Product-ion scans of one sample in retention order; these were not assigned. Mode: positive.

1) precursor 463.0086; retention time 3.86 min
strong (>30%): 250.981
medium (5-30%): 235.012 252.989
weak (<5%): 342.014 373.046 225.013 250.231 251.034 311.049

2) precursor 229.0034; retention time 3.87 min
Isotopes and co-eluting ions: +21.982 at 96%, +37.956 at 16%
strong (>30%): 183.092
medium (5-30%): 56.961 139.019 142.062 57.066 74.931 115.958 135.092 146.048 164.982 170.064

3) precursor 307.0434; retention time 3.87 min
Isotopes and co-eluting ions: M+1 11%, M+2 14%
strong (>30%): 85.024
medium (5-30%): 60.080

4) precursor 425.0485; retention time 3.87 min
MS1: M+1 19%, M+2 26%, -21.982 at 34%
strong (>30%): 235.010
medium (5-30%): 191.048 191.060 379.030 379.049 235.038
weak (<5%): 88.017 174.019 189.034 205.980 234.289 320.012 335.056 335.074

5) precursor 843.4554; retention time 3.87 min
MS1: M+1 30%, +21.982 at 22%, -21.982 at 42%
strong (>30%): 843.458
weak (<5%): 653.037

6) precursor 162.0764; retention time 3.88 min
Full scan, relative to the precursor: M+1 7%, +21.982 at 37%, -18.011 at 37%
strong (>30%): 44.051
medium (5-30%): 45.038 90.052 58.992 68.046 70.060 90.060 107.069 117.047 134.065

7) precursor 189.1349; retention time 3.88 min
strong (>30%): 70.067
medium (5-30%): 60.052 86.007 130.096
weak (<5%): 84.077 112.086 116.017

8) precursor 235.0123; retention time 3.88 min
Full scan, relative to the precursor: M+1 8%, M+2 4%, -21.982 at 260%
strong (>30%): 120.001 189.030 45.046 86.022 120.012 205.984
medium (5-30%): 70.067 71.984 75.050 75.058 114.036 114.054 132.008 189.012

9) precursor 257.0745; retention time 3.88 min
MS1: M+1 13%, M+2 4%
strong (>30%): 167.034

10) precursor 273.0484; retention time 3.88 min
strong (>30%): 152.069 134.057 150.054 176.098
medium (5-30%): 150.059 154.070 175.079 219.060 219.079 239.079

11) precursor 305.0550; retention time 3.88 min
strong (>30%): 85.028 86.028

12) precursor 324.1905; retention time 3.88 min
strong (>30%): 207.107 207.119 211.102 253.102 70.066 133.959 154.058 154.084 211.116

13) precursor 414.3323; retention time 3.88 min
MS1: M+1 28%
strong (>30%): 130.091 147.103 88.022 101.109 129.105 130.043 147.114 184.066 204.121 294.279 414.333

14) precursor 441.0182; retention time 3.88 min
strong (>30%): 250.985
medium (5-30%): 395.033 412.003 250.965 326.017 351.014 351.041 395.005 411.977 412.017 251.005 346.017 366.001 381.065

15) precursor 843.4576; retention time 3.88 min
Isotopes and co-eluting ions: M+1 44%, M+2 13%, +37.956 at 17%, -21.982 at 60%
strong (>30%): 843.457
weak (<5%): 251.008 653.033 840.856

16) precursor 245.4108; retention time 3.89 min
strong (>30%): 112.046 113.049 125.030 85.024 87.036 87.045 112.037 113.058 129.141 142.022 142.049 148.033 185.032

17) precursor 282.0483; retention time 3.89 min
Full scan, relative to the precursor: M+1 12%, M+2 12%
strong (>30%): 97.032 131.006 150.955 150.969

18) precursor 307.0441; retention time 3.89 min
strong (>30%): 189.080

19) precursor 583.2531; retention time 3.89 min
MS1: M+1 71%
strong (>30%): 583.252
medium (5-30%): 297.114 297.140 299.147 341.286 565.224

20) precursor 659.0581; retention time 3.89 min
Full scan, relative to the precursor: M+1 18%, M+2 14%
strong (>30%): 447.030 447.078
medium (5-30%): 235.016 469.003 479.198 583.235

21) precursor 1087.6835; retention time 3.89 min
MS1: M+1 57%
strong (>30%): 1087.698
weak (<5%): 1087.888 1087.943 1088.161

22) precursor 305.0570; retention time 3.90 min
strong (>30%): 85.026 141.054

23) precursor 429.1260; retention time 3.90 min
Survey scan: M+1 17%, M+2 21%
strong (>30%): 278.083 204.024 250.994

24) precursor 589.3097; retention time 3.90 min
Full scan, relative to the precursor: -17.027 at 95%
strong (>30%): 589.309
medium (5-30%): 229.127 373.239 413.147 472.259 472.281 518.290

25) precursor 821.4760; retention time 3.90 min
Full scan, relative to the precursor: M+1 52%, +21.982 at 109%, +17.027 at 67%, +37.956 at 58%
strong (>30%): 821.467 690.385
medium (5-30%): 548.298 619.312 548.334 601.340 619.354 619.378 672.379 690.333 690.415 803.455 184.059 387.268

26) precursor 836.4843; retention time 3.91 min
strong (>30%): 836.489
medium (5-30%): 184.068
weak (<5%): 651.522 833.854 651.536 690.378 818.526

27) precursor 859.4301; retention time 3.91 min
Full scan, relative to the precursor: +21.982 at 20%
strong (>30%): 859.437
medium (5-30%): 836.441 836.485

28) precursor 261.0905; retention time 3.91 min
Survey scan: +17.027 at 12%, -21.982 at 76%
strong (>30%): 84.042 167.079 56.047 93.061 102.057 104.045

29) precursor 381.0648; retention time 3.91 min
strong (>30%): 191.040 228.998 88.018 229.011 76.019 76.037 139.017 174.001 191.023 231.067 291.082

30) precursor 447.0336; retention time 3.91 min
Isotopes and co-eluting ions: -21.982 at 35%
strong (>30%): 235.012 235.025 447.039
medium (5-30%): 235.040

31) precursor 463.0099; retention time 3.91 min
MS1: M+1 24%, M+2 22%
strong (>30%): 250.988 217.128
medium (5-30%): 342.037 184.068 234.997 245.134 251.014 332.182

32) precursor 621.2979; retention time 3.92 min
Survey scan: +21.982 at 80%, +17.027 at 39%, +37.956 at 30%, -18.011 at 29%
strong (>30%): 621.296 283.014
medium (5-30%): 203.178 282.995 339.275 339.301 361.259

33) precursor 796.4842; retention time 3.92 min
strong (>30%): 184.070

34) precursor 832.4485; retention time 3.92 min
strong (>30%): 773.367 773.414 773.328 796.444 796.516

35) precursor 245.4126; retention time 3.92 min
strong (>30%): 112.050 113.044 82.028 120.049 125.041 55.018 80.053 85.028 92.046 96.044 112.038 113.058 114.039 148.038

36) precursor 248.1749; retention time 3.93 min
strong (>30%): 86.032 85.025 87.036
medium (5-30%): 60.081 124.089 125.086 57.068 60.074 83.058 108.068 136.059 137.058 137.066 188.075

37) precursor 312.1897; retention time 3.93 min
strong (>30%): 72.078 79.054 250.102

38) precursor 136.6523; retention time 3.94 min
strong (>30%): 94.068 92.053 78.037
medium (5-30%): 65.041 93.057 79.043 67.058 53.041 80.053
weak (<5%): 77.044 42.037 66.033 108.045 110.063

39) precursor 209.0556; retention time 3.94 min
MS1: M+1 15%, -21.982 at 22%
strong (>30%): 78.029 79.050 92.041 92.050 95.084 120.034 138.073

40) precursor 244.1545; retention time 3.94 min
strong (>30%): 112.049
medium (5-30%): 85.026
weak (<5%): 95.021 139.019

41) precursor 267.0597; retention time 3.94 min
strong (>30%): 85.028
medium (5-30%): 86.027 135.033 85.043 44.049 60.076 98.984 134.054 138.046 144.066 145.098 160.069 207.058 207.085

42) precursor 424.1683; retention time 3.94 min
strong (>30%): 424.165 89.065
medium (5-30%): 133.079 221.082 239.143 239.156

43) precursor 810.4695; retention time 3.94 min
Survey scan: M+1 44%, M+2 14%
strong (>30%): 810.477
medium (5-30%): 184.072
weak (<5%): 807.930 461.239 627.402 751.353 751.395 776.457 792.436 807.906 807.982

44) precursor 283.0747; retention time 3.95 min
strong (>30%): 136.062 144.046 150.050 220.087 72.076 81.040 100.020 122.075 123.080 140.075 144.003 150.059 151.090 184.042

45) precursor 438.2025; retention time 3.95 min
strong (>30%): 220.087 279.178 89.061 133.086 239.147 379.139

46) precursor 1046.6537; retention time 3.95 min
strong (>30%): 1046.665
weak (<5%): 1046.424 1046.792 1047.033

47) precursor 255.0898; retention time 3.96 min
strong (>30%): 81.042 123.084 153.043 80.947 122.068 154.044 210.076

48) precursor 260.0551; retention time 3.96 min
strong (>30%): 100.989 128.986 98.984 101.057 256.107

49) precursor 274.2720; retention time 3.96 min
strong (>30%): 85.030 88.077 215.067 70.060 106.089 228.091

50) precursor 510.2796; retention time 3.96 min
strong (>30%): 325.267 325.285 88.035 189.066 322.170

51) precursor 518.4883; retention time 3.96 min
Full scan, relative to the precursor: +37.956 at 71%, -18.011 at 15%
strong (>30%): 262.249 280.257 518.488
medium (5-30%): 207.989 250.242 431.194 459.198

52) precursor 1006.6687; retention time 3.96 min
strong (>30%): 1006.670
medium (5-30%): 1006.737 1006.559

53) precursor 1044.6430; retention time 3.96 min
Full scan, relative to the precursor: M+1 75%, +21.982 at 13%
strong (>30%): 1044.634
medium (5-30%): 1006.657
weak (<5%): 1006.599

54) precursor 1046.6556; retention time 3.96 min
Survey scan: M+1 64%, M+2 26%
strong (>30%): 1046.656
weak (<5%): 1044.665 1043.362 1044.602 1044.688

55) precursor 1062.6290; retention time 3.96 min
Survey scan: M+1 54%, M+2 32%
strong (>30%): 1046.628 1046.674 1046.701 1046.728

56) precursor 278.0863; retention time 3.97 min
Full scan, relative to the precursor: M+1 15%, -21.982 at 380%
strong (>30%): 278.090 145.071 235.068

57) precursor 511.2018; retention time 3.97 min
strong (>30%): 256.100
medium (5-30%): 291.111 326.266 393.078

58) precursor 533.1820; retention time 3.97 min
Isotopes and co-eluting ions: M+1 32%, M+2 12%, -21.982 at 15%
strong (>30%): 278.090
weak (<5%): 219.993 277.228 460.126

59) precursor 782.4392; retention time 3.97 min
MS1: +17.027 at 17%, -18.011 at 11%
strong (>30%): 782.428 184.078
medium (5-30%): 764.417

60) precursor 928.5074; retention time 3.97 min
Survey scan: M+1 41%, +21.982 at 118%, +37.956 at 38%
strong (>30%): 809.505 710.370 742.431 782.464 782.558 809.425

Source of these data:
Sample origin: Homo sapiens
Mass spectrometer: ABI Sciex 6600 TripleTOF
Genotype: circLARP2 knockout
Strain: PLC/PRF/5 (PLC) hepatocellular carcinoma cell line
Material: Cultured cells
Sample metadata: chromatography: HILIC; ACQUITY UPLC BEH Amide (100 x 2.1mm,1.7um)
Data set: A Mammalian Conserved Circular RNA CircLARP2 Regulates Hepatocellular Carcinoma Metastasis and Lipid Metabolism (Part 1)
